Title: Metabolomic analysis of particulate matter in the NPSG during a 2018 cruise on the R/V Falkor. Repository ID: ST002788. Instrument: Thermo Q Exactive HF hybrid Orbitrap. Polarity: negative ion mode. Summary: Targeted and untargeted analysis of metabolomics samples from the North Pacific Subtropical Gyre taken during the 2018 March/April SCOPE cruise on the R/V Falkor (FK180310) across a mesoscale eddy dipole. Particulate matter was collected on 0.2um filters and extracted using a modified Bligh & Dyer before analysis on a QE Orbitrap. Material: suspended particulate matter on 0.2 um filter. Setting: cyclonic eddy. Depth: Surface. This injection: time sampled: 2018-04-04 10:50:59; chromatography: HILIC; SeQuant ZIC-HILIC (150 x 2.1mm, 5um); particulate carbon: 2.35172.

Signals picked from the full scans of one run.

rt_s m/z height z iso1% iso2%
899 155.071 1.0e5 - - -
899 135.055 9.2e4 - - -
899 172.976 8.7e4 - - -
899 139.050 8.3e4 - - -
899 150.030 8.2e4 - - -
900 148.051 5.6e5 - - -
900 120.056 5.2e5 - - -
900 122.035 5.1e5 - - -
900 121.051 5.1e5 - - -
900 130.040 4.9e5 - - -
900 163.062 4.6e5 - - -
900 133.051 4.2e5 - - -
900 105.045 4.1e5 - - -
900 171.067 4.0e5 - - -
900 90.009 3.7e5 - - -
900 93.008 3.7e5 - - -
900 175.062 3.5e5 - - -
900 150.066 3.1e5 - - -
900 162.066 2.6e5 - - -
900 119.024 2.5e5 - - -
900 172.062 2.3e5 - - -
900 198.078 2.3e5 - - -
900 116.024 2.1e5 - - -
900 149.046 1.7e5 - - -
900 152.046 1.7e5 - - -
900 202.073 1.6e5 - - -
900 203.093 1.5e5 - - -
900 191.056 1.5e5 - - -
900 146.035 1.4e5 - - -
900 123.019 1.3e5 - - -
900 166.061 1.2e5 - - -
900 228.089 1.2e5 - - -
900 140.046 1.1e5 - - -
900 108.056 9.8e4 - - -
900 113.035 9.2e4 - - -
901 82.029 4.3e5 - - -
901 187.097 1.1e5 - - -
902 65.013 6.6e5 - - -
902 68.013 5.5e5 - - -
902 116.927 4.1e5 - - -
902 66.009 3.6e5 - - -
902 108.019 2.2e5 - - -
902 289.130 1.3e5 - - -
902 185.154 1.1e5 - - -
902 100.039 1.0e5 - - -
902 110.043 8.3e4 - - -
903 97.040 1.7e5 - - -
903 216.089 1.2e5 - - -
904 192.972 8.6e4 - - -
904 60.957 2.6e5 - - -
904 97.065 1.2e5 - - -
905 128.034 1.2e5 - - -
905 103.039 1.0e5 - - -
906 65.997 2.5e5 - - -
907 114.935 2.5e5 - - -
907 160.051 1.5e5 - - -
907 61.010 1.5e5 - - -
908 155.999 9.8e4 - - -
910 85.028 1.8e5 - - -
910 63.999 1.3e5 - - -
911 60.980 1.9e5 - - -
911 96.008 1.5e5 - - -
911 150.959 1.2e5 - - -
912 60.967 5.1e5 - - -
912 60.869 4.6e5 - - -
912 252.921 8.9e4 - - -
913 273.135 8.8e4 - - -
914 227.353 1.9e5 - - -
915 191.975 1.1e5 - - -
916 98.966 5.8e5 - - -
917 133.059 1.0e5 - - -
918 61.017 3.7e5 - - -
918 134.960 1.6e5 - - -
919 61.027 2.5e5 - - -
919 172.976 1.1e5 - - -
920 149.994 1.0e5 - - -
921 80.011 1.1e5 - - -
922 112.984 1.1e5 - - -
922 63.999 1.1e5 - - -
924 233.103 8.5e4 - - -
925 97.065 9.6e4 - - -
927 98.966 4.8e5 - - -
927 61.027 2.8e5 - - -
928 60.957 2.7e5 - - -
928 119.024 1.5e5 - - -
928 166.054 1.3e5 - - -
928 284.268 1.2e5 - - -
928 138.019 9.7e4 - - -
928 83.049 8.7e4 - - -
928 108.936 7.9e4 - - -
929 245.103 8.9e4 - - -
930 98.966 6.4e5 - - -
930 96.911 1.3e5 - - -
930 96.008 1.3e5 - - -
930 100.039 9.1e4 - - -
930 164.046 8.3e4 - - -
930 96.976 7.9e4 - - -
931 61.009 1.1e5 - - -
932 61.115 6.6e5 - - -
932 60.869 6.2e5 - - -
932 202.073 1.2e5 - - -
933 227.351 1.8e5 - - -
934 155.071 7.8e4 - - -
935 61.017 4.7e5 - - -
935 252.921 1.2e5 - - -
936 60.974 1.7e5 - - -
937 100.984 2.7e5 - - -
938 61.009 1.7e5 - - -
938 134.960 1.1e5 - - -
939 277.130 2.1e5 - - -
939 60.957 1.8e5 - - -
939 103.039 1.0e5 - - -
939 89.013 1.4e5 - - -
940 61.036 2.6e5 - - -
940 135.055 9.2e4 - - -
940 149.994 9.0e4 - - -
941 60.869 6.4e5 - - -
941 107.024 4.2e5 - - -
941 108.019 3.9e5 - - -
941 166.061 1.3e5 - - -
941 120.019 1.3e5 - - -
941 133.059 1.2e5 - - -
941 134.071 1.1e5 - - -
941 152.046 1.0e5 - - -
941 119.060 9.3e4 - - -
941 150.030 9.0e4 - - -
941 113.060 7.7e4 - - -
942 148.051 5.8e5 - - -
942 179.057 7.9e4 - - -
943 64.000 1.3e5 - - -
943 156.056 1.2e5 - - -
943 184.062 1.1e5 - - -
943 139.050 1.1e5 - - -
944 98.966 5.0e5 - - -
944 61.008 1.9e5 - - -
944 61.010 1.6e5 - - -
944 164.046 9.8e4 - - -
945 61.027 2.5e5 - - -
945 156.000 1.0e5 - - -
945 187.097 9.2e4 - - -
947 166.054 1.3e5 - - -
947 228.089 9.2e4 - - -
949 117.928 1.3e5 - - -
949 149.962 9.7e4 - - -
949 348.869 8.5e4 - - -
950 80.964 5.6e5 - - -
950 94.913 1.7e5 - - -
950 134.071 1.5e5 - - -
950 96.911 1.5e5 - - -
950 123.019 1.2e5 - - -
950 110.043 7.7e4 - - -
951 209.009 2.0e5 - - -
951 191.975 1.3e5 - - -
951 166.061 1.2e5 - - -
952 214.071 3.3e5 - - -
952 165.019 1.4e5 - - -
952 99.925 1.0e5 - - -
953 112.984 1.1e5 - - -
953 108.936 9.7e4 - - -
953 83.049 8.1e4 - - -
956 163.062 6.5e5 - - -
956 105.045 6.2e5 - - -
956 175.062 4.7e5 - - -
956 107.024 4.4e5 - - -
956 162.067 3.9e5 - - -
956 147.067 3.1e5 - - -
956 177.077 3.0e5 - - -
956 144.056 2.5e5 - - -
956 146.035 2.5e5 - - -
956 101.034 1.9e5 - - -
956 152.046 1.8e5 - - -
956 216.089 1.7e5 - - -
956 192.972 1.4e5 - - -
956 200.057 1.2e5 - - -
957 90.009 5.3e5 - - -
957 150.066 4.8e5 - - -
957 123.055 4.2e5 - - -
957 65.997 3.9e5 - - -
957 93.008 3.5e5 - - -
957 187.062 3.4e5 - - -
957 160.051 3.4e5 - - -
957 172.062 3.3e5 - - -
957 121.040 3.3e5 - - -
957 202.073 3.2e5 - - -
957 116.024 3.2e5 - - -
957 149.046 3.1e5 - - -
957 119.024 2.9e5 - - -
957 198.078 2.9e5 - - -
957 138.066 2.5e5 - - -
957 111.019 2.5e5 - - -
957 146.071 2.2e5 - - -
957 164.046 2.1e5 - - -
957 161.046 2.0e5 - - -
957 108.056 2.0e5 - - -
957 190.073 1.9e5 - - -
957 158.046 1.8e5 - - -
957 94.004 1.6e5 - - -
957 60.974 1.6e5 - - -
957 174.067 1.6e5 - - -
957 191.056 1.6e5 - - -
957 183.067 1.5e5 - - -
957 165.077 1.4e5 - - -
957 67.029 1.4e5 - - -
957 156.056 1.4e5 - - -
957 188.057 1.3e5 - - -
957 213.089 1.2e5 - - -
957 138.030 1.2e5 - - -
957 127.050 1.2e5 - - -
957 128.034 8.9e4 - - -
957 117.045 7.3e4 - - -
958 194.905 2.2e5 - - -
959 97.065 1.1e5 - - -
959 210.908 1.0e5 - - -
960 149.994 8.6e4 - - -
960 125.035 3.0e5 - - -
960 114.935 2.0e5 - - -
960 348.870 1.3e5 - - -
960 84.019 1.2e5 - - -
960 69.008 1.2e5 - - -
961 94.956 7.7e4 - - -
962 138.937 1.2e5 - - -
962 134.894 1.0e5 - - -
962 103.039 1.0e5 - - -
962 184.007 9.7e4 - - -
962 273.135 9.2e4 - - -
963 171.067 5.1e5 - - -
963 159.067 4.8e5 - - -
963 107.043 4.7e5 - - -
963 111.055 2.7e5 - - -
963 173.082 2.2e5 - - -
963 210.078 1.6e5 - - -
963 184.062 1.5e5 - - -
963 112.039 1.2e5 - - -
963 94.029 1.1e5 - - -
963 162.078 8.1e4 - - -
963 239.106 7.8e4 - - -
964 121.051 5.6e5 - - -
964 133.051 5.4e5 - - -
964 90.009 4.0e5 - - -
964 189.078 3.8e5 - - -
964 186.078 3.3e5 - - -
964 135.055 1.8e5 - - -
964 61.009 1.7e5 - - -
964 203.093 1.7e5 - - -
964 150.030 1.5e5 - - -
964 219.088 1.1e5 - - -
967 98.966 5.1e5 - - -
967 348.870 1.6e5 - - -
968 61.036 2.0e5 - - -
969 61.027 2.7e5 - - -
970 60.869 4.5e5 - - -
970 61.017 3.6e5 - - -
970 133.059 1.2e5 - - -
970 134.960 1.2e5 - - -
971 96.056 1.5e5 - - -
971 149.962 9.7e4 - - -
971 164.082 8.7e4 - - -
974 227.352 1.9e5 - - -
974 116.019 9.4e4 - - -
974 165.019 8.8e4 - - -
977 98.966 5.0e5 - - -
978 146.035 1.8e5 - - -
978 113.035 1.5e5 - - -
978 69.008 1.4e5 - - -
978 123.019 1.2e5 - - -
978 108.056 1.1e5 - - -
980 135.055 1.5e5 - - -
980 150.030 8.7e4 - - -
981 348.870 1.8e5 - - -
981 227.347 8.8e4 - - -
982 61.002 3.9e5 - - -
982 61.027 2.8e5 - - -
982 94.004 2.0e5 - - -
982 134.960 1.0e5 - - -
982 80.011 1.4e5 - - -
982 136.076 1.1e5 - - -
983 243.124 8.4e4 - - -
983 231.088 7.6e4 - - -
985 226.054 1.0e5 - - -
986 60.967 5.7e5 - - -
986 61.017 4.6e5 - - -
987 150.030 9.8e4 - - -
987 164.939 7.4e4 - - -
988 65.997 3.9e5 - - -
988 95.024 3.9e5 - - -
988 110.035 3.2e5 - - -
988 284.268 1.3e5 - - -
988 84.019 1.2e5 - - -
988 67.029 1.1e5 - - -
988 94.956 9.6e4 - - -
988 128.034 9.3e4 - - -
988 187.097 8.4e4 - - -
989 137.035 2.2e5 - - -
989 61.009 1.8e5 - - -
989 140.046 1.5e5 - - -
989 164.046 1.4e5 - - -
989 123.019 1.4e5 - - -
989 60.977 1.3e5 - - -
989 133.059 1.2e5 - - -
992 66.009 5.4e5 - - -
992 120.019 1.6e5 - - -
992 94.029 1.4e5 - - -
992 210.078 1.4e5 - - -
992 89.013 1.4e5 - - -
992 213.089 1.3e5 - - -
992 72.008 1.2e5 - - -
992 139.050 1.2e5 - - -
992 289.130 1.2e5 - - -
992 117.055 8.8e4 - - -
993 120.056 5.4e5 - - -
993 93.008 3.0e5 - - -
993 124.051 2.5e5 - - -
993 191.975 1.1e5 - - -
993 60.869 5.2e5 - - -
993 135.030 1.1e5 - - -
993 184.007 1.0e5 - - -
993 111.044 9.4e4 - - -
993 103.003 8.1e4 - - -
994 97.065 1.3e5 - - -
994 171.102 1.1e5 - - -
995 87.019 1.1e5 - - -
998 98.966 4.9e5 - - -
998 61.017 4.6e5 - - -
998 61.009 1.7e5 - - -
998 273.135 9.0e4 - - -
999 227.349 1.9e5 - - -
999 116.933 1.3e5 - - -
999 256.947 9.4e4 - - -
1000 60.974 1.9e5 - - -
1002 173.104 2.2e5 - - -
1002 61.005 1.6e5 - - -
1004 215.092 1.3e5 - - -
1004 94.992 9.5e4 - - -
1004 219.087 9.1e4 - - -
1004 180.958 8.7e4 - - -
1004 134.035 4.4e5 - - -
1004 100.039 8.5e4 - - -
1004 117.055 7.6e4 - - -
1005 60.957 2.1e5 - - -
1005 134.960 1.4e5 - - -
1005 157.086 1.3e5 - - -
1005 184.007 9.7e4 - - -
1007 243.124 9.9e4 - - -
1008 64.000 1.3e5 - - -
1008 147.029 1.1e5 - - -
1009 166.054 1.2e5 - - -
1010 171.102 1.2e5 - - -
1011 112.984 1.5e5 - - -
1011 137.940 1.3e5 - - -
1011 131.082 9.5e4 - - -
1012 61.027 2.7e5 - - -
1013 259.119 1.3e5 - - -
1013 61.010 1.2e5 - - -
1013 203.093 7.6e4 - - -
1014 213.149 1.4e5 - - -
1014 149.994 7.5e4 - - -
1015 284.268 1.6e5 - - -
1015 289.130 1.2e5 - - -
1015 120.019 9.6e4 - - -
1015 187.097 8.8e4 - - -
1015 66.009 2.7e5 - - -
1015 97.065 1.3e5 - - -
1015 256.947 1.1e5 - - -
1015 140.046 1.1e5 - - -
1016 152.917 1.2e5 - - -
1017 60.974 2.0e5 - - -
1017 125.899 1.6e5 - - -
1017 133.059 1.1e5 - - -
1017 194.930 9.4e4 - - -
1020 94.913 1.7e5 - - -
1020 134.960 7.7e4 - - -
1021 61.017 6.2e5 - - -
1021 102.988 3.2e5 - - -
1021 123.019 1.3e5 - - -
1021 108.056 1.1e5 - - -
1022 60.967 5.6e5 - - -
1022 87.008 3.9e5 - - -
1023 96.911 1.5e5 - - -
1024 64.000 1.2e5 - - -
1025 60.869 5.5e5 - - -
1025 98.966 5.0e5 - - -
1026 90.009 3.9e5 - - -
1026 61.009 1.8e5 - - -
1026 89.013 1.7e5 - - -
1026 228.089 1.3e5 - - -
1026 213.089 1.2e5 - - -
1026 80.011 1.1e5 - - -
1027 259.119 1.2e5 - - -
1028 61.009 1.8e5 - - -
1029 152.046 1.5e5 - - -
1029 164.046 1.4e5 - - -
1029 149.962 1.3e5 - - -
1029 210.078 1.2e5 - - -
1029 200.094 7.6e4 - - -
1030 131.035 6.0e5 - - -
1030 118.040 5.1e5 - - -
1030 130.040 4.7e5 - - -
1030 171.067 4.1e5 - - -
1030 157.051 3.9e5 - - -
1030 216.089 1.8e5 - - -
